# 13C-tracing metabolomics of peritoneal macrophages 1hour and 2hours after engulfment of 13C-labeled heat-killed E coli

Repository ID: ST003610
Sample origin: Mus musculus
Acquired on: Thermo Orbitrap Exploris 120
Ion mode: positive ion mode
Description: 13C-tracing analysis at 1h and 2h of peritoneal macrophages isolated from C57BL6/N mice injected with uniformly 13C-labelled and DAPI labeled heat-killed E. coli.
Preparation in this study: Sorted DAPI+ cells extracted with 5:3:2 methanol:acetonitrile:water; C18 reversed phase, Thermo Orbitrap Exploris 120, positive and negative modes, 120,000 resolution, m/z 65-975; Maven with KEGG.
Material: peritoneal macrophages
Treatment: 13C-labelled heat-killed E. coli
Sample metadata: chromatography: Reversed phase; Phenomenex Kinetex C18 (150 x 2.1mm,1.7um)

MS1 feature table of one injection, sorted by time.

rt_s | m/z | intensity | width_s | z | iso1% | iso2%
245 | 74.033 | 5.7e4 | 4 | - | - | -
245 | 318.792 | 5.7e4 | 5 | - | - | -
245 | 271.894 | 5.4e4 | 2 | - | - | -
245 | 146.973 | 1.1e5 | 12 | - | - | -
245 | 154.986 | 1.0e5 | 5 | - | - | -
246 | 156.991 | 7.0e5 | 1 | - | - | -
246 | 169.998 | 1.3e5 | 13 | - | - | -
246 | 194.982 | 6.6e4 | 11 | - | - | -
246 | 281.876 | 6.2e4 | 5 | - | - | -
246 | 120.025 | 7.2e4 | 3 | - | - | -
246 | 100.014 | 1.8e5 | 2 | - | - | -
246 | 182.991 | 9.9e4 | 3 | - | - | -
247 | 249.939 | 6.6e4 | 11 | - | - | -
247 | 87.505 | 6.3e4 | 4 | - | - | -
247 | 175.480 | 5.9e4 | 2 | - | - | -
247 | 90.507 | 1.0e6 | 1 | - | - | -
247 | 98.016 | 2.2e5 | 10 | - | - | -
247 | 143.959 | 1.6e5 | 3 | - | - | -
247 | 127.972 | 6.5e4 | 3 | - | - | -
247 | 162.998 | 1.3e5 | 16 | - | - | -
247 | 199.001 | 5.5e4 | 3 | - | - | -
247 | 156.991 | 6.9e5 | 7 | - | - | -
247 | 91.009 | 8.4e4 | 2 | - | - | -
247 | 78.500 | 7.1e4 | 2 | - | - | -
247 | 114.961 | 6.5e4 | 14 | - | - | -
248 | 109.524 | 3.9e5 | 4 | - | - | -
248 | 155.987 | 1.1e5 | 3 | - | - | -
248 | 102.509 | 6.1e4 | 4 | - | - | -
248 | 120.026 | 7.9e4 | 3 | - | - | -
248 | 94.547 | 7.6e4 | 4 | - | - | -
248 | 140.041 | 7.2e4 | 2 | - | - | -
248 | 89.003 | 6.2e4 | 5 | - | - | -
248 | 202.011 | 7.8e4 | 5 | - | - | -
248 | 92.522 | 7.2e4 | 5 | - | - | -
248 | 234.957 | 1.5e5 | 16 | - | - | -
248 | 113.961 | 1.1e5 | 6 | - | - | -
248 | 113.962 | 1.0e5 | 2 | - | - | -
248 | 193.930 | 9.7e4 | 18 | - | - | -
249 | 91.028 | 1.1e5 | 2 | - | - | -
249 | 154.986 | 7.2e4 | 2 | - | - | -
249 | 141.955 | 7.1e4 | 5 | - | - | -
249 | 78.500 | 6.9e4 | 6 | - | - | -
249 | 249.957 | 5.4e4 | 5 | - | - | -
250 | 90.507 | 7.7e5 | 2 | - | - | -
250 | 111.023 | 1.4e5 | 2 | - | - | -
250 | 182.980 | 8.6e4 | 6 | - | - | -
250 | 158.957 | 5.7e4 | 5 | - | - | -
250 | 111.024 | 9.5e4 | 2 | - | - | -
250 | 172.996 | 7.6e4 | 6 | - | - | -
250 | 190.988 | 6.5e4 | 9 | - | - | -
250 | 154.979 | 6.3e4 | 3 | - | - | -
250 | 153.127 | 5.4e4 | 11 | - | - | -
250 | 69.494 | 5.4e4 | 4 | - | - | -
250 | 81.521 | 8.7e5 | 2 | - | - | -
250 | 111.018 | 6.0e4 | 7 | - | - | -
250 | 120.037 | 5.5e4 | 4 | - | - | -
250 | 288.893 | 5.4e4 | 4 | - | - | -
251 | 90.507 | 8.7e5 | 1 | - | - | -
251 | 114.022 | 6.8e4 | 6 | - | - | -
251 | 143.959 | 1.1e5 | 3 | - | - | -
252 | 100.014 | 2.1e5 | 6 | - | - | -
252 | 70.013 | 1.9e5 | 8 | - | - | -
252 | 182.979 | 8.5e4 | 3 | - | - | -
252 | 111.522 | 6.5e5 | 3 | - | - | -
252 | 184.986 | 9.1e5 | 1 | - | - | -
252 | 101.011 | 7.1e4 | 2 | - | - | -
252 | 81.521 | 9.2e5 | 2 | - | - | -
253 | 90.507 | 9.3e5 | 2 | - | - | -
253 | 98.016 | 1.6e5 | 4 | - | - | -
253 | 182.988 | 1.3e5 | 5 | - | - | -
253 | 176.972 | 1.0e6 | 21 | - | - | -
253 | 97.969 | 7.1e4 | 5 | - | - | -
254 | 184.986 | 7.6e5 | 2 | - | - | -
254 | 94.547 | 7.4e4 | 2 | - | - | -
254 | 91.009 | 6.6e4 | 4 | - | - | -
254 | 143.959 | 1.0e5 | 4 | - | - | -
254 | 221.994 | 5.6e4 | 6 | - | - | -
255 | 68.994 | 7.8e5 | 6 | - | - | -
255 | 181.996 | 1.3e5 | 4 | - | - | -
255 | 90.507 | 8.1e5 | 1 | - | - | -
255 | 184.986 | 7.4e5 | 3 | - | - | -
256 | 81.521 | 1.1e6 | 5 | - | - | -
256 | 111.522 | 5.3e5 | 7 | - | - | -
256 | 105.520 | 1.0e5 | 10 | - | - | -
256 | 156.991 | 4.0e5 | 1 | - | - | -
256 | 95.044 | 6.3e4 | 9 | - | - | -
256 | 91.009 | 5.5e4 | 4 | - | - | -
257 | 119.029 | 1.1e5 | 4 | - | - | -
258 | 181.996 | 9.5e4 | 5 | - | - | -
258 | 101.012 | 8.6e4 | 2 | - | - | -
259 | 90.507 | 7.5e5 | 3 | - | - | -
259 | 143.959 | 8.8e4 | 3 | - | - | -
259 | 101.012 | 6.6e4 | 2 | - | - | -
259 | 184.986 | 6.3e5 | 4 | - | - | -
259 | 110.023 | 1.3e5 | 4 | - | - | -
260 | 112.520 | 1.6e5 | 7 | - | - | -
260 | 119.029 | 1.1e5 | 5 | - | - | -
260 | 90.507 | 7.1e5 | 2 | - | - | -
260 | 70.013 | 1.6e5 | 3 | - | - | -
261 | 94.045 | 4.4e5 | 12 | - | - | -
261 | 143.959 | 7.7e4 | 1 | - | - | -
261 | 101.012 | 6.2e4 | 4 | - | - | -
262 | 81.521 | 9.7e5 | 4 | - | - | -
262 | 90.507 | 6.3e5 | 1 | - | - | -
262 | 68.994 | 5.9e5 | 2 | - | - | -
262 | 181.996 | 1.1e5 | 6 | - | - | -
262 | 184.986 | 5.2e5 | 1 | - | - | -
262 | 156.991 | 2.5e5 | 5 | - | - | -
263 | 81.521 | 9.9e5 | 15 | - | - | -
263 | 77.999 | 7.8e5 | 10 | - | - | -
263 | 91.505 | 2.0e5 | 2 | - | - | -
263 | 184.986 | 5.5e5 | 2 | - | - | -
264 | 131.974 | 1.0e6 | 3 | - | - | -
264 | 98.016 | 7.3e4 | 2 | - | - | -
264 | 143.959 | 8.1e4 | 7 | - | - | -
264 | 109.023 | 6.3e5 | 3 | - | - | -
264 | 68.993 | 5.5e5 | 3 | - | - | -
265 | 111.522 | 2.8e5 | 14 | - | - | -
265 | 98.016 | 7.3e4 | 8 | - | - | -
266 | 102.034 | 1.0e6 | 2 | - | - | -
267 | 223.988 | 5.2e5 | 8 | - | - | -
267 | 112.520 | 1.0e5 | 4 | - | - | -
267 | 101.011 | 6.1e4 | 4 | - | - | -
267 | 131.974 | 8.6e5 | 1 | - | - | -
267 | 156.991 | 2.0e5 | 1 | - | - | -
268 | 101.012 | 7.2e4 | 2 | - | - | -
268 | 181.996 | 7.0e4 | 2 | - | - | -
268 | 102.034 | 8.7e5 | 4 | - | - | -
268 | 88.509 | 6.8e5 | 19 | - | - | -
268 | 112.018 | 9.0e5 | 2 | - | - | -
269 | 70.013 | 2.2e5 | 11 | - | - | -
269 | 156.991 | 2.0e5 | 2 | - | - | -
270 | 143.959 | 6.0e4 | 2 | - | - | -
270 | 101.012 | 5.7e4 | 2 | - | - | -
271 | 184.986 | 4.2e5 | 12 | - | - | -
271 | 156.991 | 1.7e5 | 3 | - | - | -
271 | 119.029 | 6.0e4 | 4 | - | - | -
271 | 181.996 | 8.4e4 | 4 | - | - | -
272 | 158.003 | 3.8e5 | 2 | - | - | -
272 | 101.012 | 5.8e4 | 2 | - | - | -
272 | 102.034 | 7.6e5 | 3 | - | - | -
273 | 68.993 | 3.5e5 | 4 | - | - | -
273 | 119.029 | 6.3e4 | 5 | - | - | -
273 | 143.959 | 6.3e4 | 4 | - | - | -
274 | 112.018 | 7.8e5 | 4 | - | - | -
274 | 141.114 | 3.1e5 | 29 | - | - | -
274 | 90.507 | 5.0e5 | 14 | - | - | -
274 | 202.078 | 8.7e5 | 3 | - | - | -
274 | 118.528 | 4.8e5 | 2 | - | - | -
275 | 77.999 | 6.2e5 | 10 | - | - | -
275 | 79.018 | 3.3e5 | 11 | - | - | -
275 | 97.515 | 9.6e5 | 5 | - | - | -
275 | 181.996 | 7.5e4 | 4 | 2 | 24 | -
275 | 101.011 | 5.5e4 | 4 | - | - | -
276 | 102.034 | 7.0e5 | 12 | - | - | -
276 | 118.528 | 4.5e5 | 2 | - | - | -
276 | 158.003 | 4.0e5 | 6 | - | - | -
276 | 68.993 | 3.2e5 | 9 | - | - | -
277 | 223.988 | 9.1e5 | 8 | - | - | -
277 | 115.964 | 2.1e5 | 6 | - | - | -
277 | 143.959 | 7.2e4 | 2 | - | - | -
277 | 317.900 | 5.7e4 | 2 | - | - | -
277 | 200.972 | 7.7e5 | 7 | - | - | -
277 | 199.988 | 5.1e5 | 15 | - | - | -
277 | 485.812 | 6.6e4 | 1 | - | - | -
279 | 97.515 | 8.2e5 | 11 | - | - | -
279 | 143.959 | 6.4e4 | 1 | - | - | -
279 | 119.029 | 5.6e4 | 3 | - | - | -
280 | 82.537 | 6.9e5 | 10 | - | - | -
280 | 158.003 | 3.7e5 | 6 | - | - | -
280 | 143.959 | 5.8e4 | 4 | - | - | -
280 | 101.012 | 5.6e4 | 8 | - | - | -
280 | 81.521 | 8.8e5 | 8 | - | - | -
281 | 118.528 | 4.2e5 | 2 | - | - | -
282 | 181.996 | 8.4e4 | 2 | - | - | -
282 | 115.964 | 1.6e5 | 2 | - | - | -
282 | 118.528 | 3.8e5 | 2 | - | - | -
283 | 70.013 | 2.5e5 | 3 | - | - | -
283 | 77.999 | 5.0e5 | 12 | - | - | -
284 | 181.996 | 7.1e4 | 2 | - | - | -
284 | 141.114 | 2.9e5 | 10 | - | - | -
285 | 195.993 | 2.6e5 | 12 | - | - | -
285 | 184.986 | 3.6e5 | 2 | - | - | -
285 | 68.993 | 2.9e5 | 10 | - | - | -
286 | 119.029 | 5.4e4 | 3 | - | - | -
287 | 119.086 | 2.2e5 | 53 | - | - | -
287 | 143.959 | 7.2e4 | 3 | - | - | -
287 | 158.003 | 3.6e5 | 5 | - | - | -
287 | 181.996 | 6.2e4 | 2 | - | - | -
287 | 184.986 | 3.7e5 | 6 | - | - | -
288 | 171.993 | 3.4e5 | 1 | - | - | -
288 | 202.078 | 8.4e5 | 8 | - | - | -
288 | 82.537 | 7.1e5 | 6 | - | - | -
288 | 101.012 | 5.7e4 | 2 | - | - | -
289 | 181.996 | 7.6e4 | 2 | - | - | -
289 | 70.013 | 2.9e5 | 6 | - | - | -
290 | 143.959 | 5.8e4 | 5 | - | - | -
290 | 171.993 | 3.4e5 | 11 | - | - | -
290 | 181.996 | 9.0e4 | 1 | - | - | -
292 | 202.078 | 8.5e5 | 4 | - | - | -
292 | 97.515 | 6.3e5 | 4 | - | - | -
292 | 82.537 | 6.7e5 | 1 | - | - | -
292 | 158.003 | 3.4e5 | 4 | - | - | -
294 | 81.521 | 8.3e5 | 11 | - | - | -
294 | 202.078 | 8.2e5 | 1 | - | - | -
295 | 97.515 | 5.8e5 | 2 | - | - | -
295 | 143.959 | 5.5e4 | 5 | - | - | -
296 | 68.993 | 1.9e5 | 3 | - | - | -
296 | 79.018 | 5.0e5 | 24 | - | - | -
297 | 181.996 | 6.8e4 | 3 | - | - | -
298 | 202.078 | 8.3e5 | 4 | - | - | -
299 | 68.993 | 1.8e5 | 2 | - | - | -
